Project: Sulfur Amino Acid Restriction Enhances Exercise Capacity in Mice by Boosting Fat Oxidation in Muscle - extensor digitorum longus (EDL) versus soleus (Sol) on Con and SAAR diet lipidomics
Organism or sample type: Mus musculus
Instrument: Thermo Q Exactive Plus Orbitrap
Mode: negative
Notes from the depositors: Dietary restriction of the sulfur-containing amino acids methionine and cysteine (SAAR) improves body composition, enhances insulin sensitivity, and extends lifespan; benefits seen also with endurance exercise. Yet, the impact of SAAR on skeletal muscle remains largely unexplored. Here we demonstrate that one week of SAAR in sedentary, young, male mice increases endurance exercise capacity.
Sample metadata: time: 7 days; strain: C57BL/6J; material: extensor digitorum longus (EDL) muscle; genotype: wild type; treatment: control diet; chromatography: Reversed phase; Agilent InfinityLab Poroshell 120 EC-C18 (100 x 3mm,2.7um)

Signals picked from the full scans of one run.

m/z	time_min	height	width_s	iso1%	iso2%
733.566	9.86	3.2e5	13	53	-
523.436	9.86	1.2e5	32	-	-
361.274	9.86	1.1e5	14	-	-
223.134	9.86	1.0e5	38	-	-
581.104	9.86	9.4e4	7	-	-
536.067	9.86	8.7e4	17	-	-
437.192	9.86	8.1e4	18	-	-
311.151	9.86	6.5e4	17	-	-
401.219	9.86	6.4e4	8	-	-
425.328	9.86	6.3e4	13	-	-
757.610	9.89	4.3e5	11	59	-
615.443	9.89	4.1e5	11	43	17
760.586	9.89	4.0e5	13	50	-
439.379	9.89	1.8e5	13	-	-
810.493	9.89	1.3e5	29	-	-
411.201	9.89	1.2e5	11	-	-
567.463	9.89	1.2e5	31	-	-
534.070	9.89	1.2e5	8	-	-
281.176	9.89	1.0e5	23	-	-
489.097	9.89	9.0e4	11	-	-
857.572	9.89	8.8e4	10	-	-
507.311	9.89	8.5e4	10	-	-
480.414	9.89	7.3e4	29	-	-
411.158	9.89	7.0e4	20	-	-
314.395	9.91	2.5e5	10	-	-
399.199	9.91	1.8e5	21	-	-
719.427	9.91	1.2e5	13	-	-
720.430	9.91	9.6e4	8	-	-
350.176	9.91	8.9e4	6	-	-
313.401	9.93	2.4e5	10	-	-
453.359	9.93	1.1e5	29	-	-
852.503	9.93	9.7e4	25	-	-
848.566	9.93	7.1e4	4	-	-
896.565	9.93	7.0e4	8	-	-
359.177	9.96	2.3e5	21	-	-
811.496	9.96	6.9e4	22	-	-
845.470	9.96	6.6e4	7	-	-
441.212	9.96	6.4e4	11	-	-
993.860	9.98	5.2e5	8	64	23
603.442	9.98	4.4e5	11	39	-
386.195	9.98	2.1e5	15	28	-
837.626	9.98	1.8e5	7	-	-
485.348	9.98	1.4e5	14	-	-
864.561	9.98	1.3e5	20	58	-
945.790	9.98	1.1e5	8	88	-
462.059	9.98	8.5e4	11	-	-
715.000	9.98	8.3e4	8	-	-
464.056	9.98	8.3e4	14	-	-
361.173	9.98	8.2e4	14	-	-
793.628	10.00	4.7e5	8	53	-
409.369	10.00	3.7e5	15	30	-
819.649	10.00	2.6e5	8	40	-
786.639	10.00	2.4e5	7	-	-
811.587	10.00	2.3e5	14	60	-
530.197	10.00	2.2e5	18	-	-
679.633	10.00	2.2e5	10	33	-
499.364	10.00	1.7e5	8	-	-
302.052	10.00	1.5e5	22	-	-
304.226	10.00	1.5e5	20	-	-
821.660	10.00	1.4e5	7	-	-
842.477	10.00	1.2e5	7	-	-
471.348	10.00	8.0e4	11	-	-
991.811	10.00	7.7e4	10	-	-
441.179	10.00	6.5e4	20	-	-
625.424	10.03	5.5e5	14	50	12
683.595	10.03	4.5e5	11	39	-
836.508	10.03	1.4e5	7	-	-
912.560	10.03	1.0e5	8	-	-
369.204	10.03	9.5e4	17	-	-
355.285	10.03	9.1e4	31	-	-
291.989	10.03	7.4e4	20	-	-
769.666	10.03	7.2e4	7	-	-
686.569	10.05	3.5e5	11	50	-
393.337	10.05	2.6e5	11	38	-
385.169	10.05	1.2e5	6	-	-
466.227	10.05	1.2e5	15	-	-
707.427	10.05	1.0e5	8	-	-
491.410	10.05	9.1e4	14	-	-
999.870	10.05	8.9e4	6	-	-
783.558	10.05	7.8e4	10	-	-
417.211	10.05	6.9e4	37	-	-
659.550	10.07	3.8e5	10	39	31
758.956	10.07	2.8e5	14	55	-
761.927	10.07	2.4e5	14	54	-
734.942	10.07	1.9e5	14	51	-
860.449	10.07	1.8e5	17	-	-
862.444	10.07	1.7e5	18	-	-
817.541	10.07	1.2e5	14	-	-
481.299	10.07	1.2e5	14	-	-
377.306	10.07	9.7e4	15	-	-
527.431	10.07	9.4e4	7	-	-
507.441	10.07	9.2e4	21	-	-
793.585	10.07	8.4e4	13	-	-
239.121	10.07	7.8e4	8	-	-
965.759	10.10	4.1e5	14	62	28
789.636	10.10	3.2e5	13	55	-
326.220	10.10	3.0e5	22	-	-
763.258	10.10	2.4e5	14	46	-
760.280	10.10	2.3e5	17	45	-
511.436	10.10	2.2e5	13	25	-
439.252	10.10	2.1e5	22	-	-
479.411	10.10	2.1e5	29	-	-
953.829	10.10	2.1e5	13	80	-
997.763	10.10	2.0e5	10	59	-
736.205	10.10	1.7e5	10	42	-
547.226	10.10	1.7e5	15	21	-
787.621	10.10	1.4e5	8	65	-
404.295	10.10	1.4e5	14	-	-
817.584	10.10	1.4e5	11	-	-
923.631	10.10	1.3e5	8	57	-
823.623	10.10	1.3e5	8	-	-
302.386	10.10	1.2e5	21	-	-
802.636	10.10	1.1e5	13	-	-
993.789	10.10	1.0e5	13	76	-
381.262	10.10	8.9e4	10	-	-
822.645	10.10	8.8e4	6	-	-
625.505	10.10	8.0e4	25	-	-
298.943	10.10	7.9e4	24	-	-
822.604	10.10	7.5e4	17	-	-
779.588	10.12	5.6e5	15	50	41
831.556	10.12	4.5e5	15	64	-
857.593	10.12	3.5e5	15	59	-
465.223	10.12	3.4e5	22	-	-
397.205	10.12	2.8e5	15	13	-
537.452	10.12	1.7e5	11	-	-
367.321	10.12	1.5e5	10	-	-
795.586	10.12	1.4e5	13	-	-
495.442	10.12	1.3e5	11	-	-
805.609	10.12	1.3e5	13	-	-
497.421	10.12	1.2e5	18	-	-
877.485	10.12	1.1e5	8	-	-
379.230	10.12	1.0e5	10	-	-
834.603	10.12	9.9e4	13	-	-
817.630	10.12	9.7e4	11	70	-
835.506	10.12	8.5e4	20	-	-
794.589	10.12	8.0e4	11	-	-
595.494	10.12	7.9e4	14	-	-
831.644	10.12	7.7e4	10	-	-
806.608	10.14	4.0e5	18	50	-
941.829	10.14	2.6e5	10	64	-
425.400	10.14	2.1e5	10	33	-
525.452	10.14	1.2e5	17	-	-
282.244	10.14	1.0e5	8	-	-
829.631	10.14	9.3e4	13	-	-
861.450	10.14	8.9e4	15	-	-
875.484	10.14	8.0e4	11	-	-
804.619	10.14	8.0e4	10	-	-
818.542	10.14	7.4e4	10	-	-
704.021	10.14	7.3e4	51	-	-
793.541	10.14	7.3e4	11	-	-
876.486	10.14	7.3e4	7	-	-
831.490	10.14	7.2e4	14	69	-
629.229	10.14	6.5e4	11	-	-
610.409	10.16	3.2e5	11	48	-
760.316	10.16	1.4e5	14	-	-
863.447	10.16	9.1e4	17	-	-
341.306	10.16	7.0e4	8	-	-
335.221	10.19	2.0e5	15	-	-
270.252	10.19	1.4e5	23	-	-
282.252	10.19	1.2e5	23	-	-
425.218	10.19	9.8e4	14	-	-
785.448	10.19	6.6e4	7	-	-
372.291	10.21	4.9e5	8	31	-
242.176	10.21	3.4e5	10	14	-
499.364	10.21	3.1e5	10	28	-
641.427	10.21	1.2e5	10	39	-
405.300	10.21	8.6e4	15	-	-
411.348	10.21	8.6e4	27	-	-
808.611	10.21	6.7e4	20	-	-
421.369	10.23	2.6e5	20	28	-
291.233	10.23	1.1e5	31	-	-
846.551	10.28	1.2e5	20	40	-
387.026	10.28	9.1e4	52	-	-
740.618	10.28	8.2e4	7	53	-
459.361	10.31	2.2e5	11	34	25
505.388	10.31	9.0e4	10	39	-
323.221	10.33	3.4e5	10	20	-
486.380	10.33	9.9e4	8	-	-
749.562	10.33	8.1e4	11	47	-
776.582	10.33	7.3e4	10	-	-
335.179	10.33	6.9e4	9	-	-
401.130	10.33	6.3e4	70	-	-
386.328	10.35	3.1e5	9	20	-
713.583	10.35	1.3e5	10	46	-
905.559	10.35	6.9e4	23	45	-
757.611	10.38	4.1e5	11	51	-
493.426	10.38	3.7e5	16	33	-
760.589	10.38	3.3e5	9	52	-
733.567	10.38	2.1e5	13	55	-
822.552	10.38	1.0e5	24	47	-
894.550	10.38	8.3e4	17	-	-
497.291	10.40	1.8e5	10	31	-
556.422	10.40	1.0e5	14	-	-
439.416	10.40	1.0e5	13	34	-
397.332	10.40	9.7e4	11	-	-
467.374	10.40	8.4e4	35	-	-
655.443	10.42	1.5e5	10	52	-
283.243	10.42	7.9e4	10	-	-
489.344	10.42	7.2e4	16	-	-
956.587	10.42	6.6e4	24	-	-
409.236	10.45	1.7e5	10	24	-
975.548	10.45	1.6e5	11	65	-
526.253	10.45	8.2e4	47	-	-
963.584	10.45	7.7e4	10	65	-
368.316	10.45	6.6e4	9	-	-
349.158	10.47	4.0e5	10	19	-
361.236	10.47	2.7e5	10	24	-
461.348	10.47	1.9e5	10	31	-
555.325	10.47	1.4e5	10	43	-
776.619	10.47	1.3e5	18	49	-
773.642	10.47	1.0e5	11	61	-
205.160	10.47	9.6e4	11	-	-
337.194	10.47	7.9e4	9	-	-
341.306	10.47	7.0e4	21	-	-
749.597	10.47	6.7e4	11	48	-
854.519	10.49	2.8e5	33	54	28
710.012	10.49	7.5e4	56	-	-
367.285	10.49	7.1e4	13	-	-
732.295	10.52	1.7e5	10	40	-
482.068	10.52	1.4e5	11	25	67
339.233	10.52	9.6e4	14	-	-
297.048	10.52	7.3e4	7	-	-
223.029	10.54	2.3e5	13	-	-
295.264	10.54	2.3e5	11	26	-
746.169	10.54	2.2e5	10	66	51
719.150	10.54	1.7e5	10	-	-
313.079	10.54	1.4e5	7	-	-
720.151	10.54	1.3e5	9	-	-
721.148	10.54	1.2e5	10	55	31
239.060	10.54	8.1e4	10	-	-
433.332	10.54	6.7e4	17	-	-
242.176	10.57	5.2e5	10	15	-
467.411	10.57	2.1e5	10	36	-
767.688	10.57	2.0e5	10	57	-
661.469	10.57	8.5e4	7	53	-
743.475	10.57	6.4e4	7	-	-
315.233	10.59	4.3e5	24	21	-
427.234	10.59	3.5e5	10	38	-
861.502	10.59	2.6e5	10	54	-
763.467	10.59	1.9e5	7	61	-
770.663	10.59	1.7e5	11	60	-
838.523	10.59	7.3e4	41	38	-
444.225	10.59	6.9e4	8	-	-
669.459	10.61	4.0e5	10	41	12
220.147	10.61	2.8e5	14	15	-
670.409	10.61	9.2e4	8	60	-
415.322	10.61	9.1e4	13	-	-
690.962	10.61	6.7e4	49	-	-
791.451	10.64	4.4e5	10	42	38
341.270	10.64	4.4e5	14	20	-
755.475	10.64	4.2e5	10	49	12
818.469	10.64	2.8e5	8	53	-
581.479	10.64	1.8e5	20	45	-
551.468	10.64	1.6e5	21	45	-
637.470	10.64	7.8e4	10	-	-
766.614	10.66	1.4e5	13	-	-
887.619	10.68	2.3e5	11	62	27
523.473	10.68	1.7e5	13	34	-
553.484	10.68	1.5e5	16	42	-
679.982	10.68	7.9e4	73	-	-
425.364	10.68	7.2e4	22	-	-
753.280	10.71	1.8e5	16	36	-
737.285	10.71	9.5e4	16	-	-
949.604	10.71	9.3e4	10	76	-
341.249	10.71	7.5e4	13	-	-
586.469	10.71	6.6e4	8	-	-
699.190	10.73	4.4e5	11	38	63
365.268	10.73	1.0e5	15	-	-
631.246	10.73	8.1e4	11	-	-
467.239	10.75	4.7e5	13	27	-
519.312	10.75	2.5e5	10	39	-
388.211	10.75	2.1e5	13	27	-
607.474	10.75	1.6e5	8	63	-
549.242	10.75	1.5e5	11	31	-
532.213	10.75	1.2e5	10	-	-
416.317	10.75	1.1e5	8	-	-
371.220	10.75	9.3e4	8	-	-
355.322	10.75	8.6e4	34	-	-
999.560	10.75	8.2e4	7	-	-
475.234	10.75	7.8e4	7	-	-
381.245	10.75	7.3e4	7	-	-
629.456	10.78	4.9e5	10	49	11
399.221	10.78	3.7e5	11	24	-
361.192	10.78	2.8e5	13	25	37
441.267	10.78	2.0e5	8	28	-
711.459	10.78	1.7e5	8	54	-
481.113	10.78	7.8e4	7	-	-
511.400	10.78	6.6e4	14	-	-
661.542	10.80	2.3e5	8	-	-
483.315	10.80	1.0e5	10	-	-
415.216	10.80	8.9e4	7	-	-
464.074	10.82	3.3e5	14	-	-
325.275	10.82	2.1e5	10	-	-
626.271	10.82	1.1e5	7	-	-
377.086	10.82	8.4e4	38	-	-
229.108	10.82	7.4e4	11	-	-
369.337	10.82	7.3e4	6	-	-
383.317	10.82	7.1e4	15	-	-
227.165	10.82	7.0e4	37	-	-
379.322	10.82	6.8e4	18	-	-
750.305	10.85	4.1e5	27	36	-
663.458	10.85	3.6e5	8	62	-
983.875	10.85	3.5e5	14	58	19
466.071	10.85	3.4e5	13	27	36
221.155	10.85	3.3e5	17	-	-
484.213	10.85	2.2e5	14	-	-
859.677	10.85	2.0e5	4	-	-
257.139	10.85	1.7e5	17	-	-
521.457	10.85	1.7e5	30	-	-
745.462	10.85	1.7e5	6	-	-
946.526	10.85	1.3e5	11	-	-
227.129	10.85	1.2e5	14	-	-
726.261	10.85	1.2e5	25	-	-
758.960	10.85	1.1e5	18	-	-
565.520	10.85	7.5e4	11	-	-
613.541	10.87	4.7e5	8	59	-
313.192	10.87	3.8e5	13	-	-
430.113	10.87	3.5e5	11	-	-
473.282	10.87	2.9e5	15	-	-
757.611	10.87	2.7e5	27	78	-
255.624	10.87	2.6e5	10	-	-
965.760	10.87	2.1e5	8	-	-
631.422	10.87	2.0e5	7	-	-
779.465	10.87	1.8e5	13	-	-
490.147	10.87	1.7e5	6	-	-
255.884	10.87	1.5e5	8	-	-
337.039	10.87	1.4e5	10	-	-
243.123	10.87	1.3e5	13	-	-
818.499	10.87	8.7e4	18	-	-
309.280	10.87	8.6e4	32	-	-
488.151	10.87	8.2e4	8	-	-
720.589	10.87	7.8e4	25	-	-
323.221	10.87	6.7e4	13	-	-
752.579	10.87	6.7e4	28	-	-
431.113	10.89	4.0e5	10	-	-
893.679	10.89	3.7e5	10	85	-
734.310	10.89	3.4e5	38	-	-
440.155	10.89	3.2e5	7	-	-
351.221	10.89	2.9e5	8	-	-
221.852	10.89	2.7e5	8	-	-
414.079	10.89	2.7e5	8	-	-
395.194	10.89	2.6e5	11	-	-
432.114	10.89	2.3e5	11	-	-
485.311	10.89	2.1e5	10	-	-
481.426	10.89	2.0e5	14	-	-
388.286	10.89	1.9e5	10	-	-
975.682	10.89	1.8e5	8	-	-
673.469	10.89	1.8e5	8	-	-
393.268	10.89	1.8e5	14	-	-
997.764	10.89	1.8e5	11	-	-
429.112	10.89	9.6e4	11	-	-
760.304	10.89	9.6e4	15	-	-
565.484	10.89	8.9e4	14	-	-
673.417	10.89	8.0e4	8	-	-
357.192	10.89	6.7e4	20	-	-
213.113	10.89	6.3e4	45	-	-
501.242	10.92	5.5e5	13	-	-
355.158	10.92	5.1e5	8	-	-
433.113	10.92	5.1e5	10	16	40
811.676	10.92	5.0e5	7	50	-
353.210	10.92	4.0e5	10	-	-
685.396	10.92	3.7e5	8	31	-
427.114	10.92	3.1e5	10	-	-
219.855	10.92	2.5e5	10	-	-
259.118	10.92	2.2e5	10	-	-
442.152	10.92	2.2e5	7	-	-
477.197	10.92	2.0e5	7	-	-
991.578	10.92	2.0e5	8	-	-
930.528	10.92	1.9e5	10	-	-
472.299	10.92	1.8e5	10	-	-
315.254	10.92	1.8e5	8	-	-
254.584	10.92	1.7e5	7	-	-
313.166	10.92	1.6e5	21	-	-
497.167	10.92	9.4e4	17	-	-
440.118	10.92	9.0e4	7	-	-
928.512	10.92	8.5e4	10	-	-
721.468	10.92	8.3e4	11	-	-
288.996	10.92	7.9e4	41	-	-
309.101	10.92	7.9e4	14	-	-
241.181	10.92	7.1e4	74	-	-
451.416	10.94	4.0e5	11	27	-
256.362	10.94	3.6e5	13	-	-
236.105	10.94	3.3e5	13	-	-
223.886	10.94	2.8e5	10	-	-
664.964	10.94	2.3e5	8	-	-
732.294	10.94	2.3e5	31	-	-
683.593	10.94	1.1e5	11	-	-
855.523	10.94	7.3e4	35	-	-
850.581	10.96	4.0e5	13	46	-
537.452	10.96	1.2e5	7	-	-
573.489	10.96	1.2e5	7	-	-
735.314	10.96	1.1e5	32	-	-
340.212	10.99	1.7e5	14	-	-
583.245	10.99	1.3e5	14	-	-
502.245	10.99	1.1e5	13	-	-
978.568	10.99	9.6e4	22	-	-
983.558	10.99	9.3e4	7	-	-
982.553	10.99	9.1e4	7	-	-
961.567	10.99	8.7e4	25	67	-
474.286	10.99	8.3e4	18	-	-
